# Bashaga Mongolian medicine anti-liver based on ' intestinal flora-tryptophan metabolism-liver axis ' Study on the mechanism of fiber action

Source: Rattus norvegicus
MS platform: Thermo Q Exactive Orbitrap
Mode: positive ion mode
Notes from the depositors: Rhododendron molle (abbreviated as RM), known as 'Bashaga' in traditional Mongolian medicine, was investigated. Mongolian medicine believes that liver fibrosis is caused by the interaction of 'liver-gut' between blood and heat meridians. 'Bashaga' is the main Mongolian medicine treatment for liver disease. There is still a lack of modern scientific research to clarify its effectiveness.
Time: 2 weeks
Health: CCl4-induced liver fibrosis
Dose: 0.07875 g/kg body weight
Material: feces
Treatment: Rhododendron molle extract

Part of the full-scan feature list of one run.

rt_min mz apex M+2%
10.39 160.9837 2.2e5 -
10.42 112.5200 2.0e6 -
10.42 367.2818 1.7e6 -
10.42 158.9861 1.3e6 -
10.42 115.9644 9.1e5 -
10.42 114.0169 7.4e5 -
10.42 108.5180 7.1e5 -
10.42 130.1541 5.8e5 -
10.42 100.0144 3.7e5 -
10.42 396.4561 3.1e5 -
10.42 101.5092 3.0e5 -
10.42 302.1856 2.8e5 -
10.42 198.0173 2.5e5 -
10.46 415.3569 1.9e6 -
10.46 342.3002 1.2e6 -
10.46 562.5670 8.1e5 -
10.46 121.0235 7.2e5 -
10.46 453.3339 6.6e5 -
10.46 891.5205 4.5e5 -
10.46 340.2847 4.4e5 -
10.46 772.6133 4.2e5 -
10.46 324.2896 4.1e5 -
10.46 100.9571 4.0e5 -
10.46 635.4844 3.7e5 -
10.46 721.4871 3.3e5 -
10.46 153.1274 2.4e5 -
10.49 350.2902 1.4e6 -
10.49 355.2452 1.3e6 -
10.49 380.3157 1.1e6 -
10.49 358.2752 8.7e5 -
10.49 185.0076 4.4e5 -
10.53 451.3179 1.8e6 -
10.53 465.3336 1.2e6 -
10.53 383.3670 6.3e5 -
10.57 329.2473 2.4e6 -
10.57 143.9810 1.9e6 -
10.57 200.2275 1.5e6 -
10.57 111.5193 1.3e6 -
10.57 140.9957 1.2e6 -
10.57 407.3307 1.1e6 -
10.57 112.5187 7.7e5 -
10.57 431.3517 7.1e5 -
10.57 133.5302 6.2e5 -
10.57 142.9837 5.7e5 -
10.57 485.3240 5.2e5 -
10.57 178.9908 4.0e5 -
10.57 235.1329 3.2e5 -
10.57 552.4993 3.2e5 -
10.57 522.4879 2.8e5 -
10.57 330.3001 2.7e5 -
10.60 427.3569 1.9e6 -
10.60 429.3361 1.8e6 -
10.60 409.3449 1.8e6 -
10.60 120.0258 1.6e6 -
10.60 425.3413 1.6e6 -
10.60 223.9884 1.3e6 -
10.60 440.2894 1.1e6 -
10.60 226.0121 9.6e5 -
10.60 471.3450 8.8e5 -
10.60 196.0169 7.5e5 -
10.60 142.9868 6.5e5 -
10.60 377.3415 4.8e5 -
10.60 143.9589 4.1e5 -
10.60 153.9934 4.0e5 -
10.60 344.3156 3.7e5 -
10.60 728.5870 3.7e5 -
10.60 639.5152 3.6e5 -
10.60 111.0165 3.6e5 -
10.60 188.9577 3.3e5 -
10.60 118.0865 3.2e5 -
10.60 326.3779 3.1e5 -
10.60 699.5161 2.5e5 -
10.60 139.0503 2.4e5 -
10.64 209.0129 1.3e6 -
10.64 413.3259 1.1e6 -
10.64 655.4502 7.6e5 -
10.64 133.0331 5.6e5 -
10.64 677.4615 5.2e5 -
10.64 142.9912 5.0e5 -
10.64 381.3159 4.9e5 -
10.64 517.2930 4.8e5 -
10.64 257.2263 4.4e5 -
10.64 443.3345 3.7e5 -
10.64 188.9786 3.6e5 -
10.64 463.3033 3.2e5 -
10.64 113.5187 3.1e5 -
10.64 513.3553 2.8e5 -
10.67 475.2853 2.2e6 -
10.67 132.0353 1.2e6 -
10.67 633.4359 1.1e6 -
10.67 397.3464 8.7e5 -
10.67 201.9757 7.1e5 -
10.67 352.1778 6.8e5 -
10.67 378.3343 6.8e5 -
10.67 684.5615 5.6e5 -
10.67 354.3000 5.4e5 -
10.67 145.9806 4.4e5 -
10.67 548.5034 3.9e5 -
10.67 228.0075 3.7e5 -
10.67 359.2019 3.5e5 -
10.67 116.1073 3.4e5 -
10.67 657.9269 3.3e5 -
10.67 399.3608 2.9e5 -
10.67 412.2328 2.8e5 -
10.67 311.1849 2.6e5 -
10.67 157.9886 2.2e5 -
10.71 110.5222 2.0e6 -
10.71 109.0228 1.6e6 -
10.71 356.3158 1.4e6 -
10.71 109.5220 1.0e6 -
10.71 191.1066 8.2e5 -
10.71 427.3184 8.2e5 -
10.71 141.9587 6.0e5 -
10.71 165.9909 5.8e5 -
10.71 497.3240 5.4e5 -
10.71 635.9139 5.4e5 -
10.71 130.5334 4.2e5 -
10.71 238.1801 3.6e5 -
10.71 497.3416 2.5e5 -
10.71 470.2764 2.3e5 -
10.74 611.4241 1.8e6 -
10.74 306.2790 1.1e6 -
10.74 613.9013 7.5e5 -
10.74 152.9949 6.2e5 -
10.74 179.9855 5.4e5 -
10.74 572.8544 3.7e5 -
10.74 438.3789 3.5e5 -
10.74 316.2846 3.5e5 -
10.74 167.9863 3.0e5 -
10.78 405.3513 1.8e6 -
10.78 428.3155 1.6e6 -
10.78 217.1952 1.4e6 -
10.78 591.8880 1.3e6 -
10.78 163.9906 1.1e6 -
10.78 476.2892 9.5e5 -
10.78 138.9954 8.1e5 -
10.78 130.1550 5.3e5 -
10.81 569.8751 2.1e6 -
10.81 391.3203 1.5e6 -
10.81 122.0967 1.0e6 -
10.81 506.8155 4.2e5 -
10.81 640.5349 4.2e5 -
10.81 488.8126 4.1e5 -
10.81 153.0110 3.5e5 -
10.85 866.5816 1.1e6 -
10.85 481.2928 9.0e5 -
10.85 383.3309 8.5e5 -
10.85 550.3398 8.3e5 -
10.85 635.4851 7.7e5 -
10.85 572.3521 7.0e5 -
10.85 910.6086 6.8e5 -
10.85 871.5376 5.2e5 -
10.85 357.2785 4.5e5 -
10.85 147.0652 3.6e5 -
10.89 169.9774 2.3e6 -
10.89 423.3255 2.2e6 -
10.89 205.0171 1.8e6 -
10.89 473.3625 1.6e6 -
10.89 424.3323 1.3e6 -
10.89 437.2874 1.1e6 -
10.89 827.5115 9.4e5 -
10.89 470.8321 6.9e5 -
10.89 536.8711 6.6e5 -
10.89 473.3092 5.2e5 -
10.89 699.5164 4.8e5 -
10.89 596.5086 4.4e5 -
10.89 429.2614 4.0e5 -
10.89 431.3244 3.9e5 -
10.89 155.9936 3.7e5 -
10.92 822.5558 2.0e6 -
10.92 984.6816 1.9e6 -
10.92 479.8475 1.7e6 -
10.92 455.3132 1.6e6 -
10.92 504.3067 1.3e6 -
10.92 783.4859 1.3e6 -
10.92 439.3187 1.2e6 -
10.92 407.2768 1.2e6 -
10.92 506.3140 1.1e6 -
10.92 631.4546 9.3e5 -
10.92 514.8581 9.2e5 -
10.92 475.3031 8.5e5 -
10.92 989.6377 8.5e5 -
10.92 492.8450 8.5e5 -
10.92 528.3241 8.1e5 -
10.92 395.3676 7.7e5 -
10.92 629.4744 7.6e5 -
10.92 573.4508 6.8e5 -
10.92 427.2454 6.4e5 -
10.92 205.1224 6.3e5 -
10.92 354.3728 4.9e5 -
10.92 689.4944 4.1e5 -
10.92 495.3273 4.1e5 -
10.92 514.3738 4.1e5 -
10.92 661.4642 3.9e5 -
10.92 381.3152 3.5e5 -
10.92 272.2582 3.4e5 -
10.92 465.1651 2.9e5 -
10.92 591.4605 2.8e5 -
10.96 651.4072 1.9e6 -
10.96 263.2368 1.9e6 -
10.96 739.4591 1.7e6 -
10.96 569.4038 1.5e6 -
10.96 189.1638 1.5e6 -
10.96 409.2925 1.4e6 -
10.96 281.2474 1.1e6 -
10.96 451.3030 9.5e5 -
10.96 570.5454 9.0e5 -
10.96 554.3928 8.8e5 -
10.96 629.4391 6.8e5 -
10.96 587.4263 6.6e5 -
10.96 513.3558 5.0e5 -
10.96 647.4849 4.7e5 -
10.96 441.3343 3.6e5 -
10.96 383.3670 2.4e5 -
10.99 339.2892 1.6e6 -
10.99 419.3255 8.6e5 -
10.99 193.1588 5.2e5 -
10.99 592.5268 4.6e5 -
10.99 711.4074 3.6e5 -
11.03 535.3031 2.4e6 -
11.03 563.3554 2.0e6 -
11.03 558.4007 2.0e6 -
11.03 945.6117 1.9e6 -
11.03 475.3779 1.6e6 -
11.03 467.1801 1.4e6 -
11.03 917.5591 1.0e6 -
11.03 169.1224 9.2e5 -
11.03 519.3292 8.7e5 -
11.03 527.3551 8.6e5 -
11.03 663.4222 8.5e5 -
11.03 479.3137 7.3e5 -
11.03 513.3372 7.2e5 -
11.03 315.2684 7.2e5 -
11.03 445.1982 7.2e5 -
11.03 123.1171 6.7e5 -
11.03 469.2927 6.7e5 -
11.03 689.5279 6.4e5 -
11.03 333.2787 6.3e5 -
11.03 391.2831 6.3e5 -
11.03 683.4692 6.3e5 -
11.03 469.3434 6.0e5 -
11.03 128.9509 5.3e5 -
11.03 961.5843 4.8e5 -
11.03 484.8021 4.6e5 -
11.03 508.4574 4.2e5 -
11.03 235.1328 4.1e5 -
11.03 448.8190 3.4e5 -
11.03 665.4951 3.4e5 -
11.03 111.0669 3.0e5 -
11.06 521.3843 1.6e6 -
11.06 459.8099 1.2e6 -
11.06 481.3136 1.1e6 -
11.06 413.3412 8.6e5 -
11.06 130.1539 7.2e5 -
11.06 462.2878 6.2e5 -
11.06 829.5069 6.1e5 -
11.06 873.5329 5.1e5 -
11.06 469.3879 4.8e5 -
11.06 331.2065 3.9e5 -
11.06 431.3517 3.8e5 -
11.06 406.3292 3.8e5 -
11.06 139.0503 3.4e5 -
11.06 442.3010 3.4e5 -
11.10 231.2109 1.4e6 -
11.10 369.2612 1.2e6 -
11.10 479.2772 7.3e5 -
11.10 364.3053 6.9e5 -
11.10 249.2213 6.8e5 -
11.10 228.2323 5.4e5 -
11.10 201.2329 4.2e5 -
11.10 425.3604 3.8e5 -
11.10 241.1798 3.1e5 -
11.10 409.2712 2.6e5 -
11.14 769.5064 2.1e6 -
11.14 383.3133 1.6e6 -
11.14 482.3255 1.4e6 -
11.14 319.2631 9.5e5 -
11.14 484.3004 6.2e5 -
11.14 785.4816 4.2e5 -
11.14 201.2364 3.9e5 -
11.14 118.0866 2.6e5 -
11.17 425.2875 8.9e5 -
11.17 171.1381 4.1e5 -
11.17 429.3362 4.0e5 -
11.21 484.3522 2.4e6 -
11.21 681.4539 2.2e6 -
11.21 457.8229 1.9e6 -
11.21 637.4274 1.7e6 -
11.21 455.3460 1.7e6 -
11.21 461.3626 1.4e6 -
11.21 892.6557 1.3e6 -
11.21 469.3657 9.1e5 -
11.21 414.3036 6.5e5 -
11.21 483.3451 5.7e5 -
11.21 135.1169 5.4e5 -
11.21 432.7686 4.2e5 -
11.21 374.7266 3.9e5 -
11.21 191.1794 3.7e5 -
11.24 848.6299 2.3e6 -
11.24 435.8097 1.6e6 -
11.24 384.3834 8.0e5 -
11.24 145.9806 2.4e5 -
11.28 425.3777 2.4e6 -
11.28 575.4668 1.7e6 -
11.28 443.3886 1.6e6 -
11.28 465.3706 1.4e6 -
11.28 421.3099 1.4e6 -
11.28 593.4021 1.3e6 -
11.28 130.1542 8.6e5 -
11.28 533.3270 8.0e5 -
11.28 415.3572 7.5e5 -
11.28 438.2875 4.6e5 -
11.28 251.0468 4.1e5 -
11.28 341.3972 2.9e5 -
11.28 498.3273 2.5e5 -
11.28 185.9889 2.2e5 -
11.32 544.4208 2.2e6 -
11.32 200.2276 1.9e6 -
11.32 549.3763 1.5e6 -
11.32 307.2632 1.5e6 -
11.32 326.3052 9.9e5 -
11.32 399.3256 9.1e5 -
11.32 584.4218 8.0e5 -
11.32 505.3504 7.1e5 -
11.32 590.5980 5.7e5 -
11.32 417.2976 5.2e5 -
11.32 440.3238 4.3e5 -
11.32 460.4151 3.9e5 -
11.32 644.4216 3.7e5 -
11.32 517.2953 3.7e5 -
11.32 560.5215 3.4e5 -
11.32 427.3573 2.7e5 -
11.32 147.0652 2.5e5 -
11.35 401.3416 9.7e5 -
11.35 500.3946 6.7e5 -
11.35 461.3241 6.5e5 -
11.35 519.2957 3.9e5 -
11.35 279.1589 3.3e5 -
11.35 456.3683 2.9e5 -
11.39 703.4746 2.4e6 -
11.39 377.2291 2.3e6 -
11.39 399.2111 1.9e6 -
11.39 296.2948 7.0e5 -
11.39 427.3935 6.9e5 -
11.39 537.5354 6.1e5 -
11.39 698.5195 6.0e5 -
11.39 112.5198 5.3e5 -
11.39 658.3998 2.8e5 -
11.42 263.2370 1.7e6 -
11.42 330.3002 8.9e5 -
11.42 409.3829 8.1e5 -
11.42 688.5507 7.8e5 -
11.42 457.3670 4.8e5 -
11.42 385.3465 4.4e5 -
11.42 273.2214 2.9e5 -
11.42 470.2757 2.4e5 -
11.46 370.3317 2.2e6 -
11.46 633.4530 1.4e6 -
11.46 382.3316 8.2e5 -
11.49 589.4278 2.3e6 -
11.49 441.3729 1.6e6 -
11.49 476.4100 8.3e5 -
11.49 110.5221 5.3e5 -
11.49 412.2542 3.1e5 -
11.53 545.4028 2.4e6 -
11.53 493.3504 9.6e5 -
11.53 429.3362 8.2e5 -
11.53 661.4060 7.4e5 -
11.53 327.2529 5.7e5 -
11.53 599.4645 4.1e5 -
11.53 341.2836 4.1e5 -
11.53 285.2423 2.6e5 -
11.56 554.1759 1.5e6 -
11.56 509.3445 1.1e6 -
11.56 559.1317 1.0e6 -
11.56 447.3461 9.6e5 -
11.56 430.3315 8.7e5 -
11.56 488.3946 7.5e5 -
11.56 513.3556 4.0e5 -
11.56 549.3399 3.5e5 -
11.56 333.2786 3.1e5 -
11.56 427.3199 2.9e5 -
11.56 629.4394 2.4e5 -
11.56 697.5791 2.4e5 -
11.56 186.2219 2.4e5 -
11.60 391.3417 2.4e6 -
11.60 408.3685 2.4e6 -
11.60 613.4437 2.3e6 -
11.60 177.1639 2.2e6 -
11.60 203.1796 2.0e6 -
11.60 193.1589 1.9e6 -
11.60 453.3187 1.8e6 -
11.60 229.1950 1.6e6 -
11.60 315.2683 1.5e6 -
11.60 175.1483 1.4e6 -
11.60 191.1794 1.3e6 -
11.60 364.3420 1.3e6 -
11.60 215.1794 1.3e6 -
11.60 457.3295 1.2e6 -
11.60 233.1900 1.1e6 -
